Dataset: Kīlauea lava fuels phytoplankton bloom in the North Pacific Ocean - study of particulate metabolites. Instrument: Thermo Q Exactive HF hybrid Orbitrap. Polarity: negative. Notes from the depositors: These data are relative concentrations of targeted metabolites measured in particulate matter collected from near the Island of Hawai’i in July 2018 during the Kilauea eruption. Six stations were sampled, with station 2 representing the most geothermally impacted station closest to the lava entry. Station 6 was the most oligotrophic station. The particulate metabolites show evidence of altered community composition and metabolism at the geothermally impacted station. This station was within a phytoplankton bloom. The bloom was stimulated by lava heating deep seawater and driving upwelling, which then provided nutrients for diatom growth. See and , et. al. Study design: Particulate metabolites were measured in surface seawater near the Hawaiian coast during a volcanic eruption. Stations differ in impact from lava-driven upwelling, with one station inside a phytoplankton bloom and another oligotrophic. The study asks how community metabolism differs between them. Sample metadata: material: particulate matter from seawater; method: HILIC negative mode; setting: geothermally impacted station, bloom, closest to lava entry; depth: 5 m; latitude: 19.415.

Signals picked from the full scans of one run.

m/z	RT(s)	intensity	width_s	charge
61.027	894	2.1e5	22	-
98.966	895	2.7e5	14	-
96.909	896	3.3e5	8	-
61.017	896	2.8e5	11	-
76.969	897	3.2e5	189	-
96.908	897	2.4e5	6	-
237.883	897	1.5e5	9	-
96.995	899	2.1e5	5	-
170.883	899	1.9e5	17	-
96.889	900	2.8e5	9	-
127.896	900	1.7e5	23	-
138.937	902	2.3e5	12	-
180.912	904	2.5e5	22	-
61.036	904	1.6e5	5	-
60.947	905	2.0e5	6	-
97.047	906	2.0e5	7	-
60.957	906	1.8e5	9	-
532.769	906	1.4e5	40	-
237.125	906	1.1e5	5	-
60.957	907	2.5e5	22	-
218.905	907	1.3e5	7	-
214.833	907	1.2e5	32	-
156.926	907	9.5e4	8	-
249.970	909	1.4e5	98	-
164.934	909	1.4e5	21	-
103.998	909	1.4e5	25	-
350.868	911	1.2e5	16	-
87.008	912	9.7e4	10	-
534.766	912	9.4e4	27	-
60.974	913	1.3e5	28	-
61.010	913	1.0e5	5	-
434.815	915	2.7e5	49	-
60.966	915	2.0e5	37	-
60.947	915	1.9e5	16	-
210.059	915	1.7e5	7	-
97.009	915	1.6e5	14	-
550.744	915	1.4e5	44	-
560.877	915	8.0e4	9	-
95.979	916	1.1e5	26	-
450.793	917	3.3e5	39	-
564.724	917	2.0e5	25	-
95.951	917	9.8e4	11	-
132.867	918	1.6e5	24	-
134.864	918	8.7e4	20	-
461.769	918	7.7e4	5	-
458.769	918	7.1e4	5	-
128.034	918	6.5e4	4	-
61.036	919	1.8e5	13	-
549.747	919	7.2e4	9	-
96.714	920	1.9e5	10	-
138.937	921	1.0e5	10	-
72.992	922	8.0e4	7	-
227.776	923	1.3e5	6	-
570.728	923	8.0e4	10	-
214.080	924	2.3e5	19	-
149.008	924	2.0e5	67	-
184.007	924	1.1e5	15	-
218.905	924	1.0e5	10	-
114.935	925	3.2e5	4	-
60.957	925	1.8e5	16	-
107.035	926	3.4e5	6	-
109.040	926	2.4e5	7	-
308.048	926	7.5e4	9	-
92.959	926	6.9e4	8	-
284.268	927	1.5e5	15	-
60.979	927	9.6e4	16	-
211.282	927	8.7e4	10	-
233.155	927	7.5e4	25	-
60.975	929	1.4e5	7	-
428.810	929	7.7e4	10	-
61.027	930	2.1e5	45	-
61.036	930	1.5e5	15	-
334.836	930	1.5e5	56	-
292.895	930	1.2e5	7	-
518.739	930	1.1e5	14	-
60.947	931	2.0e5	15	-
570.728	931	1.3e5	11	-
398.800	932	9.4e4	14	-
462.768	932	8.1e4	18	-
170.883	932	6.3e4	9	-
341.827	933	2.1e5	36	-
336.859	933	1.2e5	27	-
103.039	933	7.6e4	12	-
191.019	934	7.5e4	43	-
108.936	936	1.1e5	88	-
60.957	937	1.7e5	12	-
87.008	937	1.1e5	17	-
98.024	937	8.8e4	11	-
401.799	937	6.8e4	9	-
61.009	938	1.2e5	24	-
461.770	938	9.6e4	25	-
107.035	939	1.6e5	5	-
470.754	939	7.3e4	14	-
212.834	940	9.5e4	37	-
333.839	941	1.7e5	31	-
129.018	941	8.9e4	9	-
260.840	942	1.8e5	20	-
466.757	942	1.3e5	31	-
171.138	942	1.2e5	59	-
238.878	942	1.0e5	28	-
85.028	942	9.1e4	58	-
303.828	942	8.0e4	11	-
292.843	943	1.6e5	33	-
261.836	943	1.2e5	23	-
138.937	943	1.1e5	15	-
199.170	943	8.6e4	25	-
390.811	943	6.5e4	9	-
450.778	944	2.0e5	27	1
184.007	944	7.0e4	7	-
393.809	945	1.2e5	15	-
212.886	945	7.7e4	10	-
169.123	945	6.1e4	9	-
116.933	946	2.5e5	237	-
374.794	946	8.1e4	15	-
214.081	947	2.3e5	37	-
349.816	947	1.0e5	14	-
198.881	947	9.9e4	19	-
336.859	947	8.2e4	15	-
146.045	947	6.2e4	9	-
60.967	948	2.2e5	49	-
227.776	948	1.3e5	32	-
342.825	948	1.2e5	20	-
197.885	948	2.8e5	32	-
194.891	949	1.3e5	31	-
458.769	949	8.8e4	5	-
318.807	950	1.3e5	13	-
94.963	950	7.9e4	17	-
320.807	951	2.1e5	17	-
60.974	951	1.3e5	28	-
300.832	951	6.5e4	6	-
324.810	952	9.9e4	14	-
336.847	952	9.5e4	51	-
354.809	952	7.9e4	9	-
100.925	952	5.6e4	11	-
319.808	953	2.0e5	17	-
312.856	953	1.4e5	21	-
236.852	953	1.2e5	17	-
96.976	953	1.1e5	8	-
129.055	953	1.0e5	32	-
321.808	953	1.0e5	21	-
244.853	953	1.0e5	10	-
316.809	954	1.5e5	18	-
254.857	954	1.5e5	75	-
240.850	954	1.5e5	19	-
61.004	954	1.0e5	11	-
161.893	955	1.5e5	14	-
241.851	955	1.0e5	13	-
198.884	955	5.3e4	8	-
61.115	956	3.7e5	11	-
60.869	956	3.5e5	10	-
322.808	956	2.9e5	14	-
60.967	956	2.7e5	7	-
352.812	956	2.3e5	54	-
61.027	956	1.9e5	21	-
238.850	956	1.2e5	12	-
334.798	956	9.3e4	19	-
228.070	956	8.2e4	10	-
96.941	956	5.1e4	9	-
159.893	957	2.6e5	13	-
242.850	957	2.4e5	13	-
135.894	957	1.8e5	26	-
158.892	957	1.5e5	15	-
337.797	957	1.4e5	15	-
165.019	957	1.3e5	65	-
400.807	957	1.3e5	14	-
162.893	958	3.4e5	17	-
160.892	958	2.7e5	15	-
340.797	958	1.8e5	14	-
239.851	958	1.7e5	20	-
397.806	958	1.6e5	11	-
394.805	958	1.5e5	10	-
338.796	958	1.2e5	16	-
310.855	958	8.6e4	20	-
156.894	959	2.3e5	13	-
396.805	959	2.1e5	14	-
392.807	959	1.9e5	14	-
61.998	959	1.5e5	8	-
321.827	959	1.1e5	12	-
398.806	960	2.9e5	16	-
395.806	960	2.4e5	16	-
235.871	960	8.3e4	32	-
336.797	960	6.8e4	8	-
164.895	961	1.5e5	16	-
132.899	961	9.9e4	16	-
336.835	961	9.0e4	5	-
92.024	961	7.1e4	10	-
218.944	961	6.5e4	10	-
98.966	962	2.7e5	35	-
243.859	962	1.2e5	65	-
309.856	962	1.2e5	14	-
339.797	962	9.5e4	6	-
232.882	962	8.9e4	10	-
214.081	963	2.9e5	29	-
368.789	963	1.2e5	74	-
98.024	963	8.0e4	18	-
60.870	964	3.0e5	9	-
251.848	964	1.2e5	15	-
198.881	964	6.6e4	9	-
118.926	965	1.4e5	69	-
156.996	965	8.9e4	19	-
84.008	965	5.4e4	23	-
386.034	966	1.1e5	8	-
87.008	966	8.0e4	22	-
132.984	966	5.7e4	6	-
237.125	967	1.7e5	6	-
288.832	967	1.3e5	87	-
352.824	967	1.2e5	69	-
252.915	967	1.1e5	26	-
284.854	967	8.9e4	10	-
216.854	968	1.5e5	44	-
238.879	968	1.1e5	7	-
139.974	968	9.5e4	11	-
353.810	968	7.6e4	9	-
228.070	968	7.0e4	11	-
164.934	968	6.4e4	9	-
143.915	969	2.3e5	69	-
293.841	970	6.1e4	8	-
336.834	971	6.2e4	7	-
272.884	973	2.4e5	38	-
61.036	973	1.2e5	13	-
294.831	973	9.7e4	35	-
111.019	973	6.3e4	7	-
272.855	974	2.1e5	61	-
61.009	974	1.2e5	16	-
60.957	975	1.9e5	19	-
212.835	976	6.7e4	18	-
212.886	977	1.0e5	26	-
273.883	977	8.0e4	14	-
284.877	978	6.8e4	11	-
133.017	978	5.2e4	15	-
316.891	979	1.9e5	39	-
61.027	979	1.6e5	10	-
238.879	979	1.0e5	23	-
268.899	979	8.5e4	17	-
60.957	980	1.8e5	10	-
206.952	980	6.4e4	14	-
232.882	981	7.9e4	17	-
164.934	983	6.6e4	13	-
195.906	984	3.0e5	43	-
61.027	984	2.0e5	71	-
227.779	984	1.2e5	13	-
103.039	984	7.7e4	19	-
107.035	985	3.4e5	18	-
135.944	985	3.3e5	13	-
292.858	986	8.0e4	22	-
61.010	987	9.2e4	23	-
131.035	987	7.4e4	12	-
196.903	988	1.1e5	40	-
191.019	988	4.8e4	12	-
92.959	988	4.6e4	12	-
109.040	989	2.5e5	12	-
132.056	989	1.5e5	11	-
89.023	990	9.0e4	29	-
133.017	990	5.8e4	11	-
227.776	992	1.2e5	19	-
143.071	992	7.5e4	10	-
111.019	992	6.5e4	8	-
98.024	992	6.3e4	11	-
60.967	993	1.7e5	15	-
199.170	994	7.2e4	20	-
336.847	996	7.8e4	9	-
250.901	996	7.7e4	22	-
132.899	996	5.9e4	5	-
121.043	996	1.0e5	16	-
184.007	996	8.1e4	70	-
61.005	998	9.9e4	6	-
156.996	999	5.8e4	21	-
84.008	1000	6.6e4	16	-
276.880	1003	5.6e4	8	-
214.080	1005	2.3e5	60	-
61.036	1005	1.5e5	19	-
176.932	1005	1.1e5	115	-
61.010	1005	9.2e4	8	-
164.935	1005	6.9e4	17	-
98.024	1005	5.0e4	8	-
61.001	1008	3.0e5	9	-
103.039	1008	7.3e4	11	-
312.848	1009	9.7e4	35	-
165.019	1009	8.1e4	10	-
60.975	1010	1.4e5	8	-
206.952	1010	9.1e4	13	-
256.877	1011	5.7e4	15	-
60.957	1012	1.7e5	24	-
60.974	1014	1.3e5	31	-
228.070	1014	7.2e4	15	-
60.967	1015	2.1e5	25	-
114.935	1017	3.7e5	4	-
234.872	1017	1.1e5	19	-
61.009	1018	1.2e5	26	-
139.937	1018	6.9e4	24	-
60.974	1019	1.2e5	50	-
103.039	1022	8.9e4	14	-
348.870	1023	2.8e5	28	-
214.081	1023	2.2e5	8	-
283.637	1023	9.7e4	378	-
239.871	1023	9.0e4	10	-
212.834	1023	8.8e4	44	-
352.824	1023	7.3e4	16	-
137.940	1024	3.4e5	86	-
346.872	1024	3.3e5	28	-
61.009	1024	1.2e5	10	-
64.000	1024	9.0e4	16	-
87.008	1024	9.0e4	23	-
214.833	1025	1.3e5	22	-
226.886	1025	2.1e5	79	-
92.049	1025	1.4e5	42	-
129.055	1025	8.5e4	42	-
84.008	1027	7.4e4	11	-
176.956	1028	5.0e4	11	-
60.967	1028	2.1e5	10	-
61.017	1029	3.4e5	27	-
98.024	1029	7.9e4	23	-
138.937	1029	6.1e4	20	-
188.954	1029	5.6e4	11	-
61.003	1031	2.2e5	10	-
515.164	1032	8.9e4	12	-
259.879	1033	8.5e4	7	-
258.883	1033	6.7e4	20	-
107.035	1034	3.5e5	6	-
292.858	1034	1.0e5	27	-
61.008	1034	1.0e5	20	-
283.630	1035	7.9e4	198	-
61.027	1037	1.8e5	12	-
268.899	1037	1.1e5	79	-
89.023	1037	8.2e4	20	-
145.097	1037	5.4e4	13	-
209.009	1038	3.5e5	11	-
156.996	1038	5.5e4	7	-
115.075	1039	3.0e5	154	-
143.915	1039	2.3e5	18	-
192.910	1039	1.9e5	40	-
216.854	1040	2.2e5	11	-
212.905	1040	5.0e4	6	-
107.035	1041	3.2e5	7	-
214.080	1041	2.5e5	37	-
165.019	1041	2.4e5	11	-
145.051	1041	1.5e5	13	-
227.775	1041	1.3e5	38	-
136.891	1042	3.5e5	16	-
195.905	1042	3.2e5	14	-
217.854	1042	6.2e4	7	-
272.884	1043	1.8e5	14	-
114.933	1044	3.3e5	18	-
118.926	1044	1.8e5	14	-
316.891	1044	1.7e5	11	-
196.903	1044	8.6e4	12	-
308.892	1045	7.4e4	7	-
87.008	1045	4.9e4	12	-
98.966	1046	1.8e5	17	-
135.894	1046	1.5e5	14	-
174.941	1048	8.3e4	13	-
250.901	1050	8.6e4	15	-
150.959	1050	6.0e4	24	-
292.858	1051	9.7e4	10	-
214.933	1052	6.7e4	8	-
91.029	1053	1.9e5	8	-
98.024	1053	1.1e5	27	-
212.834	1053	6.4e4	12	-
259.879	1053	6.3e4	15	-
61.005	1054	9.3e4	9	-
180.912	1054	9.1e4	14	-
109.941	1055	9.6e4	16	-
312.848	1055	7.8e4	8	-
211.282	1055	6.3e4	15	-
210.908	1056	3.1e5	110	-
188.954	1056	1.0e5	27	-
194.930	1056	9.0e4	19	-
133.017	1057	7.3e4	21	-
85.028	1057	5.8e4	13	-
60.967	1059	2.5e5	11	-
292.858	1060	8.8e4	25	-
60.966	1062	1.9e5	9	-
87.008	1062	7.4e4	6	-
212.872	1062	4.9e4	15	-
60.947	1062	1.7e5	11	-
61.036	1062	1.7e5	8	-
151.039	1063	6.5e4	13	-
288.832	1063	6.2e4	6	-
98.966	1064	1.7e5	66	-
61.027	1065	1.7e5	9	-
284.877	1065	1.5e5	74	-
140.965	1065	6.7e4	17	-
174.941	1066	9.4e4	9	-
60.957	1067	2.1e5	85	-
199.170	1069	8.0e4	19	-
238.908	1069	7.6e4	10	-
227.779	1070	1.3e5	38	-
103.039	1070	6.1e4	9	-
149.008	1071	7.6e4	16	-
192.934	1071	6.4e4	10	-
87.008	1072	5.6e4	9	-
140.965	1073	5.2e4	10	-
61.010	1074	1.2e5	25	-
108.936	1074	7.5e4	14	-
60.870	1075	2.8e5	5	-
91.029	1076	1.6e5	13	-
61.009	1076	8.9e4	15	-
272.924	1076	7.6e4	5	-
131.082	1077	2.2e5	18	-
61.036	1077	1.6e5	9	-
